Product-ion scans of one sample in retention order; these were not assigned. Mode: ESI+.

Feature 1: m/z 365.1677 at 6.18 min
| m/z | rel. int. |
|---|---|
| 121.0614 | 3 |
| 145.0652 | 9 |
| 159.0792 | 2 |
| 165.0481 | 100 |
| 166.0504 | 9 |
| 173.0956 | 10 |
| 174.0969 | 4 |
| 179.0671 | 2 |
| 201.1283 | 28 |
| 202.1296 | 4 |

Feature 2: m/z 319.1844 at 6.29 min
| m/z | rel. int. |
|---|---|
| 107.0705 | 4 |
| 133.0735 | 3 |
| 149.0932 | 4 |
| 163.0336 | 5 |
| 164.0402 | 61 |
| 165.0472 | 100 |
| 166.0512 | 10 |
| 167.0467 | 7 |
| 319.1856 | 38 |

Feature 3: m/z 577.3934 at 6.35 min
| m/z | rel. int. |
|---|---|
| 357.1493 | 3 |
| 365.3221 | 2 |
| 575.2618 | 2 |
| 577.3914 | 100 |

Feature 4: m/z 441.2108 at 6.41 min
| m/z | rel. int. |
|---|---|
| 95.0871 | 43 |
| 123.0424 | 87 |
| 137.0597 | 64 |
| 165.0502 | 53 |
| 193.0861 | 60 |
| 197.0788 | 100 |
| 237.1087 | 40 |
| 351.1785 | 45 |
| 413.2223 | 53 |

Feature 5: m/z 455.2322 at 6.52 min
| m/z | rel. int. |
|---|---|
| 123.0415 | 18 |
| 137.0582 | 10 |
| 165.0488 | 78 |
| 293.2122 | 14 |
| 335.1892 | 24 |
| 341.2068 | 10 |
| 353.2005 | 15 |
| 421.1935 | 15 |
| 437.2288 | 33 |
| 455.2374 | 100 |

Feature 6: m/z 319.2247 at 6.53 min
| m/z | rel. int. |
|---|---|
| 79.0545 | 11 |
| 81.0712 | 9 |
| 94.0662 | 6 |
| 139.0051 | 6 |
| 164.0412 | 8 |
| 165.0469 | 7 |
| 250.2509 | 12 |
| 262.2527 | 100 |
| 317.1807 | 17 |
| 319.2245 | 10 |

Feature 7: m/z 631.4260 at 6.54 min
| m/z | rel. int. |
|---|---|
| 123.0411 | 7 |
| 211.0916 | 8 |
| 317.1827 | 27 |
| 318.1846 | 8 |
| 335.1891 | 100 |
| 336.1932 | 21 |
| 353.2008 | 81 |
| 354.1998 | 11 |
| 629.3929 | 32 |
| 629.9012 | 21 |

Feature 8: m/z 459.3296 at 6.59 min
| m/z | rel. int. |
|---|---|
| 123.0406 | 3 |
| 151.1126 | 2 |
| 165.0475 | 11 |
| 197.0806 | 2 |
| 293.2205 | 2 |
| 341.2096 | 2 |
| 417.2416 | 2 |
| 456.2395 | 4 |
| 457.2512 | 7 |
| 459.3298 | 100 |

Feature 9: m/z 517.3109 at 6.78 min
| m/z | rel. int. |
|---|---|
| 164.0410 | 7 |
| 165.0473 | 3 |
| 205.0799 | 100 |
| 206.0828 | 10 |
| 207.0755 | 4 |
| 499.3003 | 12 |
| 500.2994 | 5 |
| 501.2973 | 2 |
| 515.2939 | 9 |
| 517.3135 | 7 |

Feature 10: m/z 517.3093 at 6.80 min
| m/z | rel. int. |
|---|---|
| 105.0697 | 3 |
| 164.0403 | 7 |
| 165.0479 | 3 |
| 205.0794 | 100 |
| 206.0820 | 14 |
| 207.0770 | 3 |
| 499.2974 | 14 |
| 500.2952 | 4 |
| 515.2932 | 9 |
| 517.3063 | 8 |

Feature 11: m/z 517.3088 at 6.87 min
| m/z | rel. int. |
|---|---|
| 164.0395 | 18 |
| 165.0477 | 10 |
| 197.0790 | 5 |
| 205.0800 | 100 |
| 206.0822 | 20 |
| 499.3024 | 10 |
| 500.2957 | 5 |
| 515.2933 | 26 |
| 515.3517 | 5 |
| 517.3121 | 9 |

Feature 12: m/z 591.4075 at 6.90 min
| m/z | rel. int. |
|---|---|
| 133.0861 | 5 |
| 209.0800 | 4 |
| 309.2227 | 7 |
| 371.1688 | 5 |
| 589.3060 | 4 |
| 591.4089 | 100 |

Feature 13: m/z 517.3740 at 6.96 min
| m/z | rel. int. |
|---|---|
| 123.0416 | 3 |
| 197.0782 | 3 |
| 205.0799 | 14 |
| 206.0803 | 3 |
| 209.0766 | 2 |
| 255.9986 | 2 |
| 370.2269 | 2 |
| 499.3030 | 2 |
| 515.2949 | 5 |
| 517.3722 | 100 |

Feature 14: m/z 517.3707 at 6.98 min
| m/z | rel. int. |
|---|---|
| 123.0443 | 4 |
| 167.0011 | 2 |
| 197.0788 | 2 |
| 205.0806 | 19 |
| 223.0926 | 2 |
| 253.1393 | 2 |
| 514.2995 | 3 |
| 514.6533 | 2 |
| 515.2988 | 4 |
| 517.3703 | 100 |

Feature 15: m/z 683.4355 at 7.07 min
| m/z | rel. int. |
|---|---|
| 101.0615 | 3 |
| 123.0418 | 3 |
| 137.0570 | 3 |
| 181.0850 | 3 |
| 191.0677 | 3 |
| 323.1474 | 3 |
| 345.2428 | 3 |
| 364.2828 | 6 |
| 385.1793 | 3 |
| 683.4351 | 100 |

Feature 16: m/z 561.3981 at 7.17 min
| m/z | rel. int. |
|---|---|
| 193.1284 | 4 |
| 197.0770 | 4 |
| 371.1280 | 4 |
| 385.1757 | 9 |
| 415.2059 | 4 |
| 427.2689 | 4 |
| 431.1988 | 4 |
| 513.2675 | 11 |
| 541.2565 | 5 |
| 561.3945 | 100 |

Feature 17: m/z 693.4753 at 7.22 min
| m/z | rel. int. |
|---|---|
| 123.0449 | 3 |
| 147.1212 | 3 |
| 301.0699 | 3 |
| 345.2318 | 3 |
| 693.4767 | 100 |

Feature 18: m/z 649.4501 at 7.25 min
| m/z | rel. int. |
|---|---|
| 123.0803 | 4 |
| 133.0859 | 4 |
| 179.0654 | 4 |
| 205.0812 | 3 |
| 249.1084 | 3 |
| 323.1872 | 3 |
| 385.1775 | 5 |
| 647.4512 | 3 |
| 649.4500 | 100 |

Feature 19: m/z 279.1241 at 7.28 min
| m/z | rel. int. |
|---|---|
| 147.1172 | 8 |
| 163.0339 | 16 |
| 164.0399 | 100 |
| 165.0463 | 36 |
| 166.0371 | 10 |
| 215.1447 | 6 |
| 219.0533 | 5 |
| 219.0822 | 6 |
| 247.1140 | 8 |
| 262.1437 | 5 |

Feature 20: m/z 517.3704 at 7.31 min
| m/z | rel. int. |
|---|---|
| 165.0506 | 6 |
| 181.0829 | 8 |
| 205.0819 | 7 |
| 237.1089 | 8 |
| 291.0878 | 4 |
| 291.1633 | 4 |
| 515.2795 | 5 |
| 517.3712 | 100 |

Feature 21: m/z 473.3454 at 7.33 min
| m/z | rel. int. |
|---|---|
| 123.0398 | 5 |
| 123.0826 | 9 |
| 181.0827 | 9 |
| 197.0813 | 10 |
| 473.3452 | 100 |

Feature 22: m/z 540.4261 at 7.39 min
| m/z | rel. int. |
|---|---|
| 102.0923 | 7 |
| 123.1156 | 10 |
| 124.1184 | 4 |
| 195.0971 | 4 |
| 269.1428 | 4 |
| 283.2628 | 29 |
| 295.1527 | 6 |
| 340.3213 | 100 |
| 341.3255 | 20 |
| 540.4262 | 17 |

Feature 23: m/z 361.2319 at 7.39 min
| m/z | rel. int. |
|---|---|
| 133.0654 | 4 |
| 139.0053 | 5 |
| 163.0278 | 4 |
| 164.0409 | 46 |
| 165.0474 | 100 |
| 166.0503 | 17 |
| 361.2306 | 51 |

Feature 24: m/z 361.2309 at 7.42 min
| m/z | rel. int. |
|---|---|
| 133.0721 | 10 |
| 164.0406 | 74 |
| 165.0472 | 100 |
| 166.0537 | 8 |
| 167.0410 | 5 |
| 361.2295 | 59 |

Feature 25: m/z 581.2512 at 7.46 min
| m/z | rel. int. |
|---|---|
| 139.0755 | 5 |
| 171.1145 | 3 |
| 177.1194 | 4 |
| 209.0799 | 6 |
| 237.1101 | 4 |
| 578.4777 | 8 |
| 578.8185 | 3 |
| 579.2563 | 5 |
| 579.3862 | 36 |
| 581.2501 | 100 |

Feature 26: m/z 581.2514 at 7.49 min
| m/z | rel. int. |
|---|---|
| 165.0493 | 3 |
| 237.1092 | 7 |
| 340.3191 | 4 |
| 578.4136 | 6 |
| 579.3766 | 15 |
| 579.4760 | 5 |
| 581.2515 | 100 |

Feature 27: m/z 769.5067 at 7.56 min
| m/z | rel. int. |
|---|---|
| 139.0759 | 7 |
| 279.1589 | 4 |
| 767.4902 | 5 |
| 769.5092 | 100 |

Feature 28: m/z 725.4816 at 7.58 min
| m/z | rel. int. |
|---|---|
| 147.1010 | 6 |
| 181.0858 | 3 |
| 209.0780 | 6 |
| 237.1112 | 6 |
| 285.1723 | 4 |
| 355.1832 | 3 |
| 725.4808 | 100 |

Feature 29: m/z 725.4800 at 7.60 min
| m/z | rel. int. |
|---|---|
| 89.0595 | 6 |
| 103.0757 | 4 |
| 137.0574 | 5 |
| 211.0963 | 5 |
| 221.1117 | 5 |
| 237.1087 | 8 |
| 722.5108 | 5 |
| 725.4827 | 100 |

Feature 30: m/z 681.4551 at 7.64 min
| m/z | rel. int. |
|---|---|
| 89.0613 | 5 |
| 139.0774 | 5 |
| 195.0994 | 5 |
| 209.0817 | 5 |
| 323.1501 | 5 |
| 335.1467 | 6 |
| 374.3047 | 12 |
| 678.4394 | 6 |
| 679.4301 | 9 |
| 681.4530 | 100 |

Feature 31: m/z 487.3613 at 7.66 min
| m/z | rel. int. |
|---|---|
| 80.9482 | 3 |
| 90.9775 | 3 |
| 121.0651 | 4 |
| 205.0814 | 3 |
| 485.1153 | 16 |
| 487.3622 | 100 |

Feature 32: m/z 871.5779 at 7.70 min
| m/z | rel. int. |
|---|---|
| 165.0558 | 3 |
| 309.1418 | 3 |
| 565.2381 | 3 |
| 871.5754 | 100 |

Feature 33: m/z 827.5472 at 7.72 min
| m/z | rel. int. |
|---|---|
| 123.0426 | 8 |
| 137.0583 | 5 |
| 165.0560 | 5 |
| 237.1124 | 5 |
| 469.2663 | 5 |
| 825.4493 | 5 |
| 827.5500 | 100 |

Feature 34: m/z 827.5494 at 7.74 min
| m/z | rel. int. |
|---|---|
| 200.9594 | 4 |
| 825.4424 | 4 |
| 827.5489 | 100 |

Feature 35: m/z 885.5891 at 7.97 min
| m/z | rel. int. |
|---|---|
| 111.0457 | 5 |
| 181.0834 | 5 |
| 197.0829 | 7 |
| 237.1087 | 5 |
| 467.2383 | 6 |
| 885.5950 | 100 |

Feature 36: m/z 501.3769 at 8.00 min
| m/z | rel. int. |
|---|---|
| 121.0622 | 3 |
| 123.0397 | 3 |
| 163.0728 | 2 |
| 165.0493 | 3 |
| 179.0673 | 3 |
| 181.0818 | 4 |
| 195.1010 | 3 |
| 237.1154 | 3 |
| 255.1206 | 2 |
| 501.3778 | 100 |

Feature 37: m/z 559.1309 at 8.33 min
| m/z | rel. int. |
|---|---|
| 123.0452 | 7 |
| 179.1042 | 5 |
| 181.0860 | 6 |
| 223.0939 | 5 |
| 237.1096 | 8 |
| 446.1061 | 7 |
| 501.3510 | 5 |
| 556.3551 | 5 |
| 557.2903 | 5 |
| 559.1312 | 100 |

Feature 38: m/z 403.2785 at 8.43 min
| m/z | rel. int. |
|---|---|
| 123.0448 | 8 |
| 123.0829 | 6 |
| 164.0400 | 29 |
| 165.0467 | 80 |
| 166.0523 | 10 |
| 167.0446 | 7 |
| 183.0644 | 5 |
| 360.3248 | 11 |
| 403.2767 | 100 |

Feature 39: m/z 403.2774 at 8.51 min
| m/z | rel. int. |
|---|---|
| 123.0422 | 8 |
| 123.0812 | 6 |
| 164.0413 | 30 |
| 165.0468 | 82 |
| 166.0443 | 9 |
| 181.0802 | 5 |
| 195.0999 | 5 |
| 401.1845 | 4 |
| 403.2764 | 100 |

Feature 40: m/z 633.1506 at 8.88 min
| m/z | rel. int. |
|---|---|
| 137.0567 | 3 |
| 224.0627 | 3 |
| 225.0655 | 3 |
| 295.1515 | 3 |
| 299.0558 | 3 |
| 329.1577 | 3 |
| 356.0718 | 3 |
| 631.3267 | 4 |
| 631.4652 | 5 |
| 633.1485 | 100 |

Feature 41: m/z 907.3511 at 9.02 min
| m/z | rel. int. |
|---|---|
| 184.8880 | 1 |
| 311.1460 | 2 |
| 905.3849 | 1 |
| 907.3502 | 100 |

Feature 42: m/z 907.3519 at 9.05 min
| m/z | rel. int. |
|---|---|
| 123.0434 | 3 |
| 179.0687 | 3 |
| 907.3496 | 100 |

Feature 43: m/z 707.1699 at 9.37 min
| m/z | rel. int. |
|---|---|
| 123.0423 | 6 |
| 179.1069 | 2 |
| 195.0981 | 2 |
| 197.0776 | 3 |
| 223.0950 | 3 |
| 237.1075 | 4 |
| 287.0150 | 2 |
| 358.0696 | 2 |
| 381.1883 | 2 |
| 707.1688 | 100 |

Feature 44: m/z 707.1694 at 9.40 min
| m/z | rel. int. |
|---|---|
| 123.0421 | 3 |
| 209.0779 | 2 |
| 267.1251 | 2 |
| 295.1529 | 2 |
| 299.0584 | 2 |
| 329.1599 | 3 |
| 351.1737 | 2 |
| 356.0715 | 3 |
| 357.0727 | 2 |
| 707.1689 | 100 |

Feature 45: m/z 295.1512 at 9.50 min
| m/z | rel. int. |
|---|---|
| 123.0409 | 23 |
| 165.0891 | 8 |
| 179.0674 | 100 |
| 180.0743 | 8 |
| 195.0983 | 29 |
| 235.0929 | 17 |
| 237.1109 | 75 |
| 238.1134 | 12 |
| 293.1346 | 8 |
| 295.1512 | 13 |

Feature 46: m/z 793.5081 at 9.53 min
| m/z | rel. int. |
|---|---|
| 123.0411 | 5 |
| 197.0792 | 3 |
| 209.0767 | 4 |
| 211.0979 | 3 |
| 237.1107 | 3 |
| 267.1244 | 3 |
| 295.1509 | 3 |
| 367.2133 | 3 |
| 401.1717 | 3 |
| 793.5084 | 100 |

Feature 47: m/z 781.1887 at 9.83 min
| m/z | rel. int. |
|---|---|
| 163.0715 | 2 |
| 209.0775 | 4 |
| 211.0987 | 3 |
| 223.0648 | 3 |
| 237.1111 | 3 |
| 295.1506 | 4 |
| 355.0685 | 4 |
| 356.0725 | 3 |
| 357.0699 | 4 |
| 781.1863 | 100 |

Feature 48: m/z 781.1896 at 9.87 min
| m/z | rel. int. |
|---|---|
| 123.0418 | 11 |
| 197.0805 | 8 |
| 209.0747 | 7 |
| 237.1097 | 8 |
| 253.1077 | 8 |
| 267.1205 | 7 |
| 295.1176 | 7 |
| 311.1426 | 10 |
| 325.1589 | 9 |
| 781.1906 | 100 |

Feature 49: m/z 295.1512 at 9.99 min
| m/z | rel. int. |
|---|---|
| 123.0415 | 18 |
| 165.0890 | 7 |
| 179.0674 | 100 |
| 180.0723 | 11 |
| 195.0983 | 16 |
| 235.0927 | 18 |
| 237.1088 | 79 |
| 238.1097 | 9 |
| 293.1353 | 11 |
| 295.1501 | 14 |

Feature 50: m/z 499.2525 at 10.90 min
| m/z | rel. int. |
|---|---|
| 123.0419 | 91 |
| 179.0681 | 37 |
| 181.0819 | 49 |
| 193.0831 | 36 |
| 195.0981 | 40 |
| 209.0782 | 32 |
| 237.1104 | 100 |
| 267.1220 | 29 |
| 295.1525 | 35 |
| 497.2702 | 42 |

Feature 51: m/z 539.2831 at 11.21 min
| m/z | rel. int. |
|---|---|
| 123.0417 | 11 |
| 181.0844 | 11 |
| 195.0987 | 9 |
| 235.1306 | 10 |
| 237.1091 | 14 |
| 281.2946 | 16 |
| 282.2788 | 100 |
| 283.2840 | 22 |
| 295.1534 | 14 |
| 299.3057 | 22 |

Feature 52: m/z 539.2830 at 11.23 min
| m/z | rel. int. |
|---|---|
| 123.0403 | 9 |
| 181.0840 | 9 |
| 209.0800 | 9 |
| 237.1084 | 11 |
| 251.1258 | 7 |
| 281.2954 | 14 |
| 282.2790 | 100 |
| 283.2832 | 20 |
| 295.1503 | 8 |
| 299.3053 | 20 |

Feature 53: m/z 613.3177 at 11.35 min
| m/z | rel. int. |
|---|---|
| 123.0435 | 100 |
| 181.0840 | 91 |
| 237.1097 | 70 |
| 251.1245 | 66 |
| 255.1216 | 51 |
| 293.1386 | 50 |
| 295.1507 | 58 |
| 311.1464 | 58 |
| 323.1448 | 72 |
| 611.3076 | 62 |

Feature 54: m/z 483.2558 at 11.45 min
| m/z | rel. int. |
|---|---|
| 123.0418 | 59 |
| 181.0838 | 67 |
| 193.0807 | 29 |
| 195.0999 | 35 |
| 223.0930 | 39 |
| 235.1315 | 37 |
| 237.1102 | 100 |
| 295.1516 | 58 |
| 481.2771 | 37 |
| 483.2558 | 35 |

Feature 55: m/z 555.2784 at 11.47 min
| m/z | rel. int. |
|---|---|
| 123.0428 | 100 |
| 137.0575 | 41 |
| 179.0694 | 34 |
| 181.0847 | 64 |
| 209.0791 | 44 |
| 226.9516 | 33 |
| 235.1298 | 34 |
| 237.1106 | 67 |
| 295.1535 | 71 |
| 311.1478 | 41 |

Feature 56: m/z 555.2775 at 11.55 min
| m/z | rel. int. |
|---|---|
| 123.0425 | 100 |
| 137.0575 | 62 |
| 195.0982 | 68 |
| 197.0774 | 40 |
| 209.0767 | 39 |
| 237.1099 | 73 |
| 251.1261 | 48 |
| 295.1514 | 62 |
| 552.6334 | 40 |
| 555.2764 | 39 |

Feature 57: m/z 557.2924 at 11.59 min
| m/z | rel. int. |
|---|---|
| 123.0418 | 100 |
| 158.9657 | 27 |
| 181.0824 | 57 |
| 195.0990 | 36 |
| 197.0788 | 42 |
| 209.0764 | 24 |
| 221.1151 | 25 |
| 237.1117 | 44 |
| 295.1492 | 48 |
| 555.3021 | 26 |

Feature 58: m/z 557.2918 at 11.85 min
| m/z | rel. int. |
|---|---|
| 123.0414 | 100 |
| 137.0578 | 67 |
| 181.0831 | 75 |
| 193.0842 | 40 |
| 195.1002 | 87 |
| 197.0775 | 67 |
| 216.9246 | 49 |
| 226.9503 | 40 |
| 237.1102 | 81 |
| 295.1525 | 60 |

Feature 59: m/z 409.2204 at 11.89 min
| m/z | rel. int. |
|---|---|
| 123.0424 | 38 |
| 179.0678 | 65 |
| 179.1032 | 36 |
| 181.0830 | 35 |
| 195.1017 | 31 |
| 223.0954 | 52 |
| 237.1091 | 100 |
| 351.1788 | 42 |
| 407.2403 | 38 |
| 409.2229 | 62 |

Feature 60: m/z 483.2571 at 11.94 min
| m/z | rel. int. |
|---|---|
| 123.0415 | 57 |
| 179.0689 | 32 |
| 181.0829 | 38 |
| 195.1000 | 40 |
| 223.0947 | 38 |
| 235.1313 | 29 |
| 237.1104 | 100 |
| 295.1509 | 60 |
| 481.2410 | 28 |
| 481.2758 | 28 |

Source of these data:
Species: Ceratotherium simum simum
MS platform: maXis
Study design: Serum metabolomes of three rhinoceros species (black, greater one-horned, southern white) were profiled by untargeted LC-MS/MS. Serum was analysed undigested and after in vitro digestion, with blanks, pools and standards as controls.
Preparation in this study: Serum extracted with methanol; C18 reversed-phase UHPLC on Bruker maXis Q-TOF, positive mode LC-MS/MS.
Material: serum
Treatment: digested
Extract: methanol
Title: SD Zoo - Rhino serum - 2020
Repository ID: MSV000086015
